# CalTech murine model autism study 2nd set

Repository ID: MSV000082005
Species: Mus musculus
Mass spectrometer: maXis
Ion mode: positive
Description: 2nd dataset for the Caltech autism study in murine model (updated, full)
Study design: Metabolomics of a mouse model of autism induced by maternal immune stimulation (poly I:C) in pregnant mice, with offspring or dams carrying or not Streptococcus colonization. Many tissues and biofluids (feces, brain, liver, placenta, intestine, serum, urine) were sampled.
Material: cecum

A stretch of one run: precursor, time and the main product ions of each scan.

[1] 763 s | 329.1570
(97.1026, 0.105)
(98.9820, 0.084)
(117.0646, 0.098)
(126.9674, 0.087)
(145.8229, 0.105)
(158.9642, 0.101)
(175.0393, 0.087)
(189.0447, 0.094)
(201.1121, 0.080)
(212.8851, 0.080)
(217.0682, 0.063)
(238.0706, 0.077)
(242.8682, 0.063)
(253.9108, 0.094)
(258.8844, 0.070)
(265.8871, 0.132)
(270.2812, 0.066)
(281.8693, 0.066)
(283.1541, 0.359)
(288.9793, 0.080)
(289.1522, 0.087)
(329.1587, 1.000)

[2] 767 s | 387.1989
(80.9469, 0.116)
(85.0636, 0.091)
(216.9268, 0.053)
(223.2065, 0.058)
(237.0051, 0.100)
(256.9469, 0.094)
(271.1445, 0.072)
(272.9219, 0.072)
(282.8096, 0.053)
(283.1583, 0.097)
(312.7657, 0.116)
(328.8055, 0.064)
(338.8059, 0.072)
(342.2013, 0.061)
(351.8439, 0.058)
(355.2772, 0.078)
(364.8169, 0.078)
(366.9989, 0.064)
(369.6628, 0.064)
(385.1782, 0.058)
(385.2486, 0.288)
(387.2004, 1.000)

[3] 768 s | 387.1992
(77.0053, 0.105)
(80.9371, 0.078)
(80.9505, 0.121)
(147.9502, 0.086)
(190.8986, 0.082)
(219.0136, 0.101)
(225.0120, 0.082)
(225.0581, 0.163)
(225.2158, 0.089)
(239.2256, 0.132)
(250.9966, 0.082)
(267.0525, 0.082)
(295.0956, 0.132)
(328.9847, 0.101)
(341.1909, 0.089)
(342.2025, 0.163)
(356.0066, 0.113)
(372.1816, 0.082)
(385.1953, 0.179)
(385.2537, 0.875)
(385.3051, 0.113)
(387.2002, 1.000)

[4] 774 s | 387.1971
(90.9756, 0.079)
(97.0653, 0.157)
(98.0691, 0.082)
(135.1158, 0.094)
(162.9946, 0.079)
(165.0907, 0.105)
(197.1179, 0.094)
(208.8936, 0.120)
(218.9149, 0.071)
(256.9558, 0.075)
(257.0446, 0.064)
(283.1567, 0.064)
(283.2448, 0.101)
(285.0448, 0.116)
(340.3423, 0.067)
(341.1948, 0.067)
(370.2661, 0.064)
(385.1779, 0.090)
(385.2615, 0.509)
(385.2952, 0.300)
(385.3474, 0.565)
(387.1973, 1.000)

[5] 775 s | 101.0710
(98.0074, 0.087)
(101.0724, 1.000)

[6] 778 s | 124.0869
(123.0549, 0.015)
(123.0910, 0.051)
(123.1147, 0.011)
(124.0386, 0.195)
(124.0870, 1.000)

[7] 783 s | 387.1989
(80.9488, 0.091)
(84.9896, 0.075)
(99.0292, 0.067)
(102.9271, 0.059)
(125.1200, 0.056)
(127.0413, 0.056)
(182.1715, 0.091)
(190.1222, 0.064)
(197.0798, 0.083)
(202.9017, 0.078)
(225.2255, 0.083)
(226.2271, 0.053)
(274.0486, 0.070)
(301.0581, 0.061)
(304.1506, 0.059)
(345.2351, 0.053)
(347.9671, 0.075)
(361.8083, 0.059)
(363.7917, 0.083)
(381.8300, 0.144)
(385.2546, 0.567)
(387.1964, 1.000)

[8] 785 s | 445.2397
(80.9489, 0.095)
(107.9656, 0.102)
(110.8708, 0.088)
(111.1147, 0.078)
(137.1414, 0.133)
(149.0963, 0.065)
(163.0744, 0.136)
(165.0869, 0.163)
(191.0039, 0.065)
(233.1524, 0.088)
(262.8956, 0.061)
(319.9635, 0.075)
(352.8282, 0.078)
(370.8404, 0.078)
(396.9678, 0.109)
(399.2421, 0.320)
(400.2374, 0.065)
(442.4529, 0.075)
(443.2419, 0.082)
(443.2791, 0.071)
(443.3314, 0.211)
(445.2410, 1.000)

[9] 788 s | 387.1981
(80.9510, 0.062)
(96.9244, 0.042)
(97.1008, 0.048)
(117.9837, 0.066)
(165.0870, 0.058)
(201.1074, 0.042)
(203.1040, 0.042)
(255.0232, 0.048)
(261.1556, 0.054)
(283.1466, 0.050)
(303.8183, 0.042)
(338.9086, 0.038)
(341.1964, 0.040)
(342.1964, 0.090)
(349.9926, 0.046)
(374.7357, 0.042)
(379.8696, 0.050)
(384.7042, 0.046)
(385.2494, 0.250)
(385.2870, 0.078)
(385.3706, 0.074)
(387.1949, 1.000)

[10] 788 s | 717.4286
(87.0420, 0.067)
(151.0517, 0.076)
(157.1206, 0.076)
(175.1309, 0.076)
(244.1127, 0.073)
(245.0346, 0.069)
(247.1022, 0.067)
(257.8381, 0.069)
(308.2719, 0.064)
(311.1809, 0.067)
(459.3338, 0.073)
(497.2206, 0.117)
(497.2819, 1.000)
(498.2791, 0.369)
(499.2833, 0.087)
(538.0104, 0.083)
(579.5258, 0.073)
(629.4616, 0.094)
(657.1952, 0.069)
(713.9970, 0.071)
(715.4642, 0.147)
(717.4313, 0.895)

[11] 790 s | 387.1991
(80.9397, 0.032)
(143.0158, 0.054)
(214.9964, 0.032)
(217.0758, 0.040)
(218.9098, 0.028)
(274.7897, 0.030)
(283.1373, 0.099)
(335.7105, 0.071)
(338.3437, 0.058)
(339.3376, 0.052)
(340.8024, 0.036)
(341.1885, 0.183)
(342.7758, 0.042)
(352.8285, 0.030)
(367.3108, 0.067)
(374.2216, 0.056)
(379.8221, 0.036)
(385.2004, 0.052)
(385.2514, 0.157)
(385.2991, 0.065)
(385.4483, 0.060)
(387.1959, 1.000)

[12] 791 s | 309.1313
(80.9474, 0.370)
(90.9792, 0.101)
(121.0626, 0.093)
(138.8988, 0.062)
(140.9692, 0.101)
(165.0538, 0.086)
(181.9900, 0.160)
(182.0418, 0.121)
(183.0488, 0.089)
(183.2249, 0.062)
(212.0805, 0.089)
(219.1400, 0.089)
(246.8353, 0.089)
(247.2117, 0.062)
(251.0126, 0.097)
(269.8952, 0.078)
(270.7176, 0.066)
(307.0908, 0.086)
(307.1506, 0.082)
(309.1322, 1.000)

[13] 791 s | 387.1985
(80.9471, 0.094)
(90.9744, 0.083)
(140.9635, 0.087)
(148.9389, 0.080)
(150.1391, 0.123)
(181.1244, 0.091)
(184.8901, 0.109)
(246.9906, 0.054)
(256.8398, 0.072)
(269.1851, 0.083)
(282.0501, 0.091)
(316.1014, 0.101)
(339.3458, 0.116)
(342.0403, 0.072)
(342.7677, 0.062)
(348.0981, 0.072)
(362.8242, 0.047)
(363.8241, 0.091)
(374.2258, 0.040)
(385.2517, 1.000)
(385.2871, 0.112)
(387.2014, 0.714)

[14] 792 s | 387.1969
(85.0306, 0.081)
(87.0449, 0.075)
(117.9635, 0.061)
(144.0152, 0.061)
(168.9481, 0.050)
(182.8823, 0.089)
(192.0018, 0.067)
(218.0714, 0.059)
(220.8506, 0.056)
(252.9632, 0.081)
(268.0853, 0.070)
(278.9545, 0.050)
(333.8661, 0.059)
(342.0592, 0.061)
(345.8184, 0.081)
(347.0278, 0.050)
(351.0505, 0.072)
(374.7334, 0.072)
(385.1112, 0.050)
(385.2473, 0.593)
(385.2860, 0.198)
(387.2003, 1.000)

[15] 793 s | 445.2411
(104.9925, 0.044)
(107.9664, 0.046)
(169.0513, 0.059)
(196.0018, 0.048)
(205.1026, 0.046)
(207.2040, 0.050)
(217.0786, 0.048)
(279.0380, 0.044)
(281.0247, 0.044)
(316.9783, 0.065)
(325.3686, 0.048)
(342.7705, 0.050)
(346.1688, 0.057)
(414.8755, 0.054)
(424.7851, 0.054)
(427.3655, 0.107)
(431.3096, 0.078)
(434.3007, 0.057)
(443.1756, 0.044)
(443.2954, 0.073)
(443.3323, 0.363)
(445.2399, 1.000)

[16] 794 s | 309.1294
(80.9450, 0.158)
(85.0959, 0.109)
(95.0860, 0.149)
(99.0792, 0.178)
(123.0489, 0.173)
(136.0753, 0.134)
(140.9582, 0.134)
(196.8767, 0.079)
(209.0551, 0.064)
(211.1733, 0.149)
(212.2086, 0.089)
(226.0777, 0.129)
(232.1440, 0.089)
(237.1077, 0.104)
(270.2635, 0.114)
(282.2346, 0.089)
(292.2516, 0.084)
(303.9060, 0.069)
(309.1313, 1.000)

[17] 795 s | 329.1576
(77.0052, 0.070)
(79.0535, 0.073)
(89.0595, 0.060)
(90.9763, 0.068)
(127.9633, 0.070)
(158.9652, 0.091)
(162.9066, 0.086)
(194.8687, 0.065)
(235.9078, 0.060)
(240.8819, 0.070)
(245.8833, 0.107)
(263.8692, 0.094)
(263.8986, 0.057)
(265.8849, 0.073)
(273.0830, 0.057)
(281.8917, 0.065)
(284.1510, 0.060)
(285.8033, 0.065)
(286.8671, 0.068)
(286.9037, 0.127)
(288.9101, 0.073)
(329.1559, 1.000)

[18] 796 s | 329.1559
(90.9745, 0.082)
(120.9668, 0.075)
(158.9618, 0.147)
(162.9037, 0.079)
(190.9021, 0.176)
(192.0652, 0.082)
(223.0977, 0.093)
(226.1767, 0.075)
(234.9005, 0.100)
(235.8982, 0.090)
(241.0855, 0.100)
(241.8414, 0.086)
(242.8696, 0.079)
(245.1983, 0.158)
(258.8859, 0.082)
(262.8969, 0.122)
(263.9007, 0.090)
(281.9031, 0.147)
(285.9076, 0.079)
(286.2380, 0.097)
(291.1057, 0.122)
(329.1514, 1.000)

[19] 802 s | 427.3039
(163.1114, 0.053)
(166.0981, 0.075)
(191.8952, 0.061)
(197.0587, 0.072)
(216.1272, 0.064)
(219.1996, 0.053)
(220.8609, 0.050)
(258.8863, 0.056)
(260.9279, 0.067)
(301.1307, 0.053)
(303.2619, 0.050)
(310.8549, 0.097)
(324.8922, 0.070)
(332.2678, 0.084)
(369.0165, 0.070)
(379.3633, 0.070)
(383.7388, 0.075)
(386.9780, 0.078)
(406.0435, 0.084)
(424.4800, 0.059)
(425.4461, 0.095)
(427.3044, 1.000)

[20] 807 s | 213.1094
(91.0540, 0.146)
(111.0805, 0.141)
(130.0950, 0.112)
(153.1665, 0.098)
(170.1907, 0.166)
(187.0549, 0.117)
(195.1287, 0.112)
(197.0550, 0.137)
(213.1124, 1.000)

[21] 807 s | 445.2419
(107.9684, 0.044)
(114.0888, 0.073)
(162.9576, 0.039)
(166.0943, 0.052)
(184.0674, 0.042)
(190.9024, 0.052)
(205.0902, 0.052)
(218.9203, 0.058)
(226.9531, 0.052)
(243.8482, 0.046)
(341.1957, 0.060)
(347.2566, 0.039)
(350.8077, 0.050)
(374.2459, 0.042)
(399.2387, 0.141)
(400.7201, 0.073)
(402.2976, 0.052)
(426.2424, 0.039)
(428.3561, 0.039)
(443.3018, 0.058)
(443.3351, 0.187)
(445.2422, 1.000)

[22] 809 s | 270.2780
(80.9478, 0.151)
(102.0814, 0.161)
(195.1363, 0.080)
(229.1417, 0.131)
(268.2583, 0.090)
(270.2792, 1.000)

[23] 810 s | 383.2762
(80.9463, 0.068)
(87.0470, 0.209)
(116.1059, 0.064)
(135.1160, 0.081)
(174.9939, 0.088)
(203.1355, 0.105)
(210.1992, 0.061)
(215.1801, 0.115)
(217.0656, 0.071)
(228.0279, 0.071)
(228.2328, 0.074)
(239.9787, 0.115)
(243.2136, 0.078)
(257.1556, 0.088)
(263.1245, 0.071)
(316.9558, 0.064)
(317.0130, 0.105)
(337.2127, 0.108)
(338.3412, 0.162)
(364.2711, 0.105)
(381.1584, 0.068)
(383.2751, 1.000)

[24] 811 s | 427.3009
(80.9463, 0.118)
(90.9609, 0.059)
(113.0007, 0.085)
(113.0568, 0.072)
(186.1040, 0.056)
(190.9012, 0.128)
(208.9064, 0.062)
(226.9504, 0.064)
(258.9869, 0.067)
(261.1119, 0.067)
(285.7899, 0.079)
(285.8117, 0.051)
(291.2168, 0.062)
(296.9420, 0.054)
(315.1024, 0.085)
(383.2426, 0.051)
(400.1553, 0.064)
(424.4445, 0.123)
(425.1832, 0.056)
(425.2802, 0.087)
(425.3181, 0.051)
(427.3010, 1.000)

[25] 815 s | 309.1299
(80.9479, 0.079)
(116.9669, 0.054)
(140.9637, 0.096)
(184.8715, 0.086)
(242.8443, 0.071)
(274.9326, 0.061)
(280.9152, 0.125)
(304.6814, 0.039)
(307.1216, 0.064)
(309.1292, 1.000)

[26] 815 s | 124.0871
(78.9469, 0.014)
(124.0874, 1.000)

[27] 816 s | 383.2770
(80.9490, 0.784)
(81.0689, 0.784)
(109.1039, 0.541)
(133.0989, 0.703)
(137.1326, 0.622)
(150.1347, 0.676)
(157.0828, 0.811)
(177.1647, 0.784)
(179.1022, 0.622)
(184.8839, 0.514)
(207.0565, 0.730)
(216.9165, 0.919)
(236.8212, 0.676)
(281.1458, 0.838)
(337.2014, 0.595)
(338.3432, 1.000)
(341.1887, 0.865)
(347.7526, 0.676)
(348.7614, 0.676)
(381.0703, 0.568)
(381.1685, 0.568)
(381.3492, 0.649)

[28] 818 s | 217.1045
(80.9475, 0.278)
(121.1035, 0.085)
(135.0522, 0.102)
(135.9252, 0.081)
(149.0598, 0.056)
(150.9329, 0.130)
(151.9439, 0.250)
(158.9594, 0.067)
(170.9654, 0.053)
(174.1001, 0.099)
(175.0015, 0.239)
(176.0879, 0.092)
(217.1059, 1.000)

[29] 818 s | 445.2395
(107.9718, 0.072)
(184.8703, 0.065)
(198.0228, 0.028)
(242.8471, 0.041)
(254.0135, 0.048)
(276.9868, 0.033)
(278.8072, 0.039)
(280.8005, 0.059)
(282.8448, 0.054)
(341.1957, 0.041)
(370.9879, 0.050)
(371.2245, 0.026)
(394.1373, 0.043)
(399.2282, 0.202)
(400.2366, 0.033)
(406.9962, 0.026)
(419.9849, 0.048)
(421.0129, 0.037)
(442.2885, 0.046)
(443.2915, 0.148)
(443.3322, 0.415)
(445.2380, 1.000)

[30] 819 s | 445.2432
(80.9475, 0.096)
(97.0997, 0.046)
(157.0096, 0.043)
(158.0823, 0.052)
(162.9625, 0.050)
(208.9433, 0.052)
(214.9501, 0.078)
(219.9854, 0.059)
(238.9124, 0.057)
(290.0146, 0.046)
(306.8396, 0.054)
(322.1590, 0.046)
(342.0235, 0.059)
(350.1047, 0.048)
(358.1638, 0.046)
(372.1777, 0.057)
(378.7842, 0.048)
(399.2398, 0.067)
(439.9892, 0.052)
(443.2499, 0.057)
(443.3285, 0.396)
(445.2404, 1.000)
